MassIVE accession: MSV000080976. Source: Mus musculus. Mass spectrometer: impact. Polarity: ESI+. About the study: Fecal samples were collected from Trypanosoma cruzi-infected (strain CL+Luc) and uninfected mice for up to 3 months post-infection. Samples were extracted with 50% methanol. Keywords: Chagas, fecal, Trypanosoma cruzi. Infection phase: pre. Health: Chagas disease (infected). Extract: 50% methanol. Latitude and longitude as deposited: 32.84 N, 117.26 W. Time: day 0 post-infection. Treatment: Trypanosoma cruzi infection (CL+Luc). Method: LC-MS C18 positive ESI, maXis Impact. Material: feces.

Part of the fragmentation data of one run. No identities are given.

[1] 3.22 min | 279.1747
69.078	51
84.089	59
86.104	910
93.078	43
103.060	104
120.087	999
121.088	47
130.073	159
130.093	78
132.087	97
136.081	51
159.097	112
164.076	56
166.093	94
170.066	116
175.036	46
235.956	44
236.055	46

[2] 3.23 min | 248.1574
84.089	152
91.061	99
103.061	82
107.057	154
112.119	281
113.078	152
119.056	79
120.064	112
129.144	62
131.055	132
155.124	567
179.091	66
182.079	92
207.086	75
210.073	184
225.096	999
226.099	155
229.207	51

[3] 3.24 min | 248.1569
84.089	140
91.062	103
103.061	94
107.056	141
112.119	209
113.078	130
119.055	69
120.063	81
131.056	155
155.124	577
179.090	86
182.079	96
197.101	69
210.072	167
223.034	98
225.096	999
226.099	183
241.044	74

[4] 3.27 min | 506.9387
70.073	245
86.104	490
134.067	337
136.081	725
151.092	283
159.084	218
167.088	224
177.108	317
195.082	463
221.097	468
239.107	246
267.100	263
279.138	266
289.143	999
299.128	228
342.170	474
374.195	494
392.203	240

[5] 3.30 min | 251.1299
84.089	226
107.056	221
110.077	230
112.119	158
137.113	177
155.125	359
156.130	115
169.026	184
187.013	152
187.038	212
195.036	116
205.022	556
209.043	371
223.032	999
225.096	399
226.099	284
234.956	144
241.043	798

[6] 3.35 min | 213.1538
79.062	221
83.058	38
84.968	31
91.062	114
93.077	297
95.094	40
97.071	49
105.052	69
105.076	33
107.093	191
131.094	31
133.107	115
135.123	999
136.127	79
149.138	78
151.117	37
153.133	38
195.097	38

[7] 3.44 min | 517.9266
86.104	178
130.071	349
132.088	172
132.109	208
136.082	199
159.098	999
177.108	239
180.071	195
189.131	164
195.081	339
221.097	381
257.118	214
267.101	239
289.143	828
317.138	282
342.170	472
374.196	365
392.204	260

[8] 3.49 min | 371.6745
70.074	206
84.052	117
86.104	214
110.078	999
111.062	188
120.088	301
121.050	146
139.057	114
142.038	105
153.072	500
170.098	144
171.029	137
177.060	82
181.066	124
217.139	940
218.142	144
233.169	94
245.132	315

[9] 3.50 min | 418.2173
86.104	173
120.087	84
130.072	338
132.088	366
132.107	162
134.067	85
136.082	104
142.072	110
151.093	101
159.098	999
160.100	119
170.066	446
177.064	99
177.109	169
195.082	101
221.098	125
289.143	194
342.172	77

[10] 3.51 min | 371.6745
70.074	246
83.068	97
84.052	127
86.104	186
110.078	999
111.062	125
120.087	370
121.050	115
142.038	146
153.072	525
154.068	108
170.098	97
171.029	110
181.066	100
217.138	838
218.141	115
232.080	104
245.133	336

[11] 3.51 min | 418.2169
86.104	150
110.078	193
120.090	124
130.071	324
132.087	351
132.108	140
142.071	113
143.123	154
159.099	999
160.101	127
170.065	559
177.108	164
187.149	161
195.082	166
221.097	301
289.146	143
415.272	120
416.146	151

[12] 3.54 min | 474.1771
86.104	108
107.057	60
120.087	51
137.066	110
187.150	125
206.123	542
207.126	81
215.145	57
235.148	55
236.133	237
243.137	52
250.150	95
277.194	47
324.232	46
455.257	276
456.262	75
472.284	417
474.176	999

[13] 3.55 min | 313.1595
86.104	152
91.062	95
103.063	124
105.076	75
110.078	124
116.080	67
120.088	999
121.091	133
132.089	77
149.065	75
166.094	89
173.136	83
245.049	166
247.095	92
251.077	59
275.095	61
311.149	68
311.178	68

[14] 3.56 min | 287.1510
79.063	45
92.057	103
105.077	49
108.052	209
110.076	83
119.093	40
120.087	47
130.071	59
132.089	45
133.106	41
156.018	136
158.067	63
215.131	587
216.133	41
243.151	40
261.097	36
285.165	53
287.152	999

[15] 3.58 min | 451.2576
72.089	83
86.104	151
100.083	418
110.077	51
120.087	125
146.088	999
147.091	60
156.072	120
159.119	298
166.092	79
187.114	135
206.124	77
213.165	70
239.181	111
241.160	78
259.170	208
265.161	49
451.253	77

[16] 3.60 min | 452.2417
86.104	148
100.083	387
110.077	47
120.087	102
130.072	37
146.087	999
147.091	106
156.072	95
159.120	107
166.093	45
206.123	37
213.166	66
239.182	46
241.159	92
259.170	184
260.172	41
279.177	32
365.144	32

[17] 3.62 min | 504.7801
86.104	812
110.078	999
120.086	552
132.108	368
136.081	300
137.066	283
159.099	420
229.160	846
236.135	960
252.112	524
279.139	414
318.681	287
324.133	464
409.222	367
437.218	387
438.176	316
485.265	280
502.293	533

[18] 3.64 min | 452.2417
86.105	217
100.082	419
110.078	140
120.088	307
130.072	94
136.082	121
146.087	999
159.098	176
159.120	179
213.167	89
239.179	91
259.169	180
340.192	103
347.137	123
365.145	114
377.179	108
449.208	149
450.198	89

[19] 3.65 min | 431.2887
72.090	93
86.104	402
110.078	212
114.099	83
120.087	165
132.108	72
159.119	999
160.121	57
173.134	79
187.113	247
199.185	59
217.139	266
218.143	65
232.080	56
245.132	112
245.191	216
246.135	53
429.248	122

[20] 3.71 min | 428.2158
86.104	590
101.077	181
110.078	999
120.087	723
136.083	277
159.096	249
159.119	279
173.135	182
209.097	198
216.128	468
217.139	983
232.081	239
245.135	454
273.126	366
388.115	224
406.126	365
425.215	213
426.243	185

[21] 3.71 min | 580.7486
70.073	87
86.105	131
110.078	999
111.081	83
116.077	93
120.087	137
154.067	107
176.097	415
217.140	211
245.133	159
263.142	184
288.067	135
289.180	281
317.176	107
373.158	104
401.152	122
504.161	66
521.187	108

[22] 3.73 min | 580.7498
86.104	166
110.078	999
116.077	139
120.088	207
130.091	110
154.067	152
176.097	522
217.139	210
245.134	174
263.145	134
288.070	151
289.180	289
317.174	103
358.216	75
373.159	105
401.154	173
504.162	118
521.183	116

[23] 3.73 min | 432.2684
86.104	563
120.088	127
129.108	154
130.092	145
136.082	999
147.120	320
159.097	260
159.120	113
187.113	324
199.187	112
215.108	239
249.165	149
251.107	154
260.202	205
279.102	441
280.105	108
328.191	104
378.169	169

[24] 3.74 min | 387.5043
70.074	162
83.069	114
84.052	120
86.104	199
110.078	750
120.088	475
121.091	115
124.083	160
159.097	146
180.107	999
181.106	194
188.074	106
217.137	315
245.133	223
260.076	190
288.067	250
373.162	108
385.222	294

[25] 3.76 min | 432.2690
86.104	534
120.087	145
129.110	137
130.093	129
136.082	999
137.085	112
147.119	231
159.099	226
187.113	311
199.186	123
215.108	230
228.067	192
249.164	129
251.108	189
260.202	161
279.102	483
328.191	125
378.170	206

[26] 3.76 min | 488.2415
86.104	58
108.052	92
120.088	93
122.066	130
126.061	128
138.062	204
145.068	41
148.045	37
159.098	55
166.056	999
167.058	92
170.124	82
201.130	91
243.092	34
251.144	40
295.169	138
341.173	40
488.242	217

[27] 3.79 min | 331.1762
93.077	33
109.108	34
110.077	26
120.089	23
131.094	34
137.104	25
143.092	35
145.108	25
159.124	43
201.112	26
223.155	23
243.088	26
251.183	28
259.156	999
260.158	101
269.194	28
273.174	31
331.177	879

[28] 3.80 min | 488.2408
84.090	95
86.104	240
110.079	138
120.087	264
122.067	187
130.071	92
138.061	176
145.066	103
159.097	142
166.056	999
201.130	203
206.125	121
243.091	210
263.144	262
295.169	103
341.174	93
485.307	110
488.243	190

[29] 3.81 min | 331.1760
86.104	44
95.093	37
105.077	59
109.110	44
110.078	134
120.088	71
123.052	45
137.102	37
160.084	40
161.141	41
171.124	48
197.136	40
225.093	46
259.156	878
260.159	49
269.198	50
273.172	49
331.176	999

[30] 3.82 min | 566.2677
70.074	164
86.105	224
110.078	198
116.078	198
120.088	319
130.072	641
136.082	268
159.098	999
160.103	239
162.082	201
201.127	144
212.109	183
233.155	285
234.139	259
235.125	226
272.179	263
331.155	267
484.302	172

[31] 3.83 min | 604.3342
70.073	194
86.104	176
110.077	105
120.087	309
136.081	104
187.149	311
200.096	242
209.097	147
215.144	256
219.154	326
229.160	999
230.162	166
247.148	268
263.143	195
277.120	111
279.138	699
280.141	116
313.176	117

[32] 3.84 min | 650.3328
100.083	174
116.077	161
120.087	155
156.083	186
159.099	183
185.171	139
213.163	222
229.123	120
247.134	999
248.136	131
263.144	325
274.142	156
342.205	198
360.216	643
370.201	123
388.210	290
481.243	141
535.277	156

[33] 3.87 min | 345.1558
85.036	101
86.104	183
110.078	94
120.088	128
131.092	121
132.087	121
137.140	114
166.093	102
173.138	123
175.114	85
255.077	86
273.135	769
281.094	94
287.149	105
299.108	130
309.091	202
327.104	210
345.155	999

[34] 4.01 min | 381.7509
86.103	153
103.062	116
110.078	54
116.076	50
120.087	999
121.091	163
130.095	57
147.050	61
156.119	88
175.126	163
176.112	161
177.117	51
187.151	170
199.185	163
215.147	65
227.086	67
227.180	70
271.179	101

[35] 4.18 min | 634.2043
518.227	33
522.246	32
534.223	138
535.225	38
536.238	999
537.241	323
538.238	96
540.229	20
552.231	32
554.249	94
555.255	22

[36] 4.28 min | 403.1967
109.073	28
120.087	35
133.108	30
139.049	24
147.122	25
199.154	25
226.095	45
273.170	111
313.111	38
331.120	41
331.177	999
332.181	164
333.182	31
345.192	130
357.190	23
386.130	31
387.235	23
403.197	751

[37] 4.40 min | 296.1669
96.088	114
110.066	321
124.082	999
125.089	337
126.096	136
136.082	290
164.078	315
211.129	523
212.134	154
225.144	236
226.150	118
265.135	92
269.133	126
270.140	135
271.148	235
283.149	169
284.154	111
285.164	671

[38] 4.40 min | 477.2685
120.087	54
126.028	74
147.124	48
159.123	77
247.090	105
271.126	61
351.190	174
352.188	85
369.200	148
370.209	78
405.250	781
406.255	131
433.162	67
451.167	66
452.176	54
462.268	87
475.272	74
477.271	999

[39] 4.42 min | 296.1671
107.092	125
110.068	263
124.082	999
125.090	257
126.095	143
131.091	141
136.082	439
164.075	375
211.126	387
212.135	234
225.143	172
236.148	163
239.155	127
270.140	158
271.148	267
283.150	128
285.164	777
286.170	165

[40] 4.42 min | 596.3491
337.256	33
343.169	475
344.176	999
345.178	410
346.181	54
462.270	69
463.274	24
468.251	185
469.258	168
470.267	164
471.270	39
593.333	307
594.338	150
596.353	30

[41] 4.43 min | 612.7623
148.010	111
337.255	156
343.170	750
344.174	270
365.151	790
366.158	196
462.271	396
463.277	136
466.237	106
467.246	115
490.234	243
491.238	105
536.237	999
537.239	317
554.251	126
591.319	510
592.324	210
593.330	131

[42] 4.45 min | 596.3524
126.028	20
337.256	64
338.260	20
343.169	474
344.176	999
345.179	395
346.182	52
462.270	122
463.273	47
468.252	190
469.258	172
470.266	156
471.270	36
593.334	312
594.337	162
596.353	28

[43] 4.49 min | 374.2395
81.078	546
93.077	274
95.093	999
105.077	266
107.092	467
109.108	603
119.093	373
121.107	413
123.123	428
133.108	257
135.122	390
145.107	327
147.123	507
149.139	255
161.139	281
261.227	396
279.237	374
313.224	276

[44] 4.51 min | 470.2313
84.089	32
110.078	58
139.057	27
156.083	123
180.111	43
261.129	45
327.138	28
335.191	24
345.148	999
346.151	264
347.152	24
351.190	57
367.182	33
369.198	31
422.297	23
467.284	42
468.305	100
470.226	30

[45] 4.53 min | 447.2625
110.077	60
124.082	45
135.122	37
136.067	43
140.113	44
145.108	37
156.083	42
159.124	50
253.198	69
271.211	36
279.232	35
293.214	40
369.197	55
375.238	934
376.242	161
395.301	51
445.261	56
447.261	999

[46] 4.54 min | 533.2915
85.035	162
116.078	84
126.028	343
136.082	84
142.945	83
144.108	133
148.010	202
203.088	96
211.150	116
229.166	84
247.176	237
351.186	110
369.200	90
408.276	455
483.356	83
518.233	98
531.284	324
533.293	999

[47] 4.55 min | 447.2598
105.077	35
110.078	48
124.082	68
134.034	51
135.122	36
140.113	46
145.109	37
147.123	41
149.139	35
156.083	45
159.124	36
253.197	35
351.190	55
369.199	32
375.238	999
376.243	221
445.260	41
447.260	928

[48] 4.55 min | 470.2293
93.077	22
110.078	58
156.083	97
173.138	24
180.108	32
229.080	22
317.152	27
345.148	999
346.151	276
347.158	35
351.188	57
367.177	24
369.199	54
422.305	43
423.301	22
467.288	21
468.264	43
468.307	135

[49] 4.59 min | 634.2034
187.151	38
211.149	86
215.143	29
239.145	29
313.123	23
520.279	20
522.247	46
534.222	79
536.150	28
536.237	999
537.240	358
538.241	93
539.236	26
554.248	125
555.250	33
632.226	31

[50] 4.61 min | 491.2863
116.077	27
120.088	36
130.092	18
229.163	20
233.169	39
247.091	32
333.178	32
351.188	100
367.187	21
369.199	98
387.205	25
419.264	675
420.268	150
421.273	30
465.243	26
488.302	18
489.319	77
491.286	999

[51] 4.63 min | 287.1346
85.036	513
93.078	86
95.094	150
98.982	63
105.078	136
119.091	91
131.090	184
144.108	103
157.107	125
159.123	84
161.140	68
162.119	470
163.976	429
181.985	654
199.996	999
218.006	289
254.007	118
278.041	66

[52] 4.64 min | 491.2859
120.087	38
233.169	60
245.156	32
287.170	35
312.204	31
351.188	95
352.192	39
367.133	181
368.140	96
369.199	116
387.193	51
405.201	45
419.265	558
420.269	164
469.216	33
489.258	32
489.319	66
491.286	999

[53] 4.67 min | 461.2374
86.105	129
107.093	102
120.088	101
133.106	109
135.123	99
136.068	128
137.067	108
144.109	346
147.123	131
267.176	142
308.225	138
331.212	144
389.217	999
390.220	254
458.344	100
459.242	266
459.345	99
461.239	839

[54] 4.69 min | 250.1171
109.058	50
119.092	24
134.052	379
135.051	28
152.065	52
165.029	215
167.032	53
182.055	999
183.055	70
184.050	49
194.054	97
250.118	27

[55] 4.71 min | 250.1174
107.041	24
134.053	358
135.056	29
152.063	34
165.029	166
167.032	69
182.055	999
183.058	81
184.052	32
194.055	53
250.118	33

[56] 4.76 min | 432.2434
95.092	117
133.107	181
139.118	185
144.051	114
145.107	115
146.033	245
170.106	324
216.111	999
242.126	121
293.217	139
300.133	129
316.160	126
385.195	355
403.205	273
414.233	126
429.274	309
430.267	115
432.243	161

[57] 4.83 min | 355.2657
105.077	507
107.091	312
119.091	396
121.109	300
129.075	287
131.091	312
133.109	999
135.122	451
145.107	623
147.121	350
157.106	481
159.125	906
184.212	425
185.138	319
199.154	458
200.207	944
202.222	886
213.169	920

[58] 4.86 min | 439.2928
85.037	244
103.083	218
107.093	177
123.052	424
131.077	713
135.124	125
137.066	999
138.067	153
145.109	131
151.080	162
159.124	124
177.062	260
249.192	187
250.145	137
277.186	314
308.072	541
351.092	467
382.324	262

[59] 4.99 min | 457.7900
107.092	77
121.108	74
145.108	70
147.120	80
149.140	123
159.124	120
161.138	109
355.267	232
389.253	999
390.259	168
409.186	87
429.231	134
431.265	205
432.269	99
445.201	114
447.245	265
455.253	89
455.324	76

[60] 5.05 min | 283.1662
95.093	118
105.077	144
119.092	121
133.108	140
145.107	126
147.123	130
159.123	219
187.111	141
196.114	131
197.114	150
200.120	153
203.107	119
206.120	443
215.124	629
224.130	999
233.135	301
269.112	134
271.129	140
